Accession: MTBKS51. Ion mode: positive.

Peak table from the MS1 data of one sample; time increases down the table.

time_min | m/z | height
4.88 | 680.142 | 1.2e2
4.88 | 719.093 | 1.1e2
4.88 | 363.064 | 1.1e2
4.88 | 987.183 | 1.0e2
4.88 | 339.067 | 9.7e1
4.88 | 383.105 | 8.1e1
4.88 | 545.117 | 7.8e1
4.88 | 503.114 | 7.0e1
4.88 | 1019.189 | 6.7e1
4.88 | 665.122 | 6.7e1
4.88 | 531.102 | 6.2e1
4.88 | 327.069 | 6.2e1
4.88 | 207.292 | 6.1e1
4.88 | 663.108 | 5.4e1
4.88 | 601.056 | 4.2e1
4.88 | 1061.137 | 4.1e1
4.88 | 130.033 | 3.5e1
4.89 | 413.014 | 7.3e1
4.89 | 733.072 | 7.3e1
4.89 | 229.977 | 7.1e1
4.89 | 435.017 | 6.3e1
4.89 | 393.048 | 5.7e1
4.89 | 331.116 | 4.1e1
4.89 | 438.024 | 3.7e1
4.90 | 813.133 | 7.0e1
4.90 | 825.294 | 4.5e1
4.91 | 441.131 | 1.5e2
4.91 | 450.186 | 9.5e1
4.91 | 457.105 | 5.9e1
4.91 | 469.177 | 5.7e1
4.91 | 464.207 | 5.2e1
4.91 | 257.105 | 3.8e1
4.94 | 561.148 | 5.3e1
4.95 | 251.185 | 5.2e1
4.96 | 1045.183 | 7.2e1
4.96 | 720.097 | 4.1e1
4.96 | 207.419 | 3.7e1
4.96 | 365.043 | 1.3e2
4.96 | 363.067 | 1.2e2
4.96 | 379.038 | 1.2e2
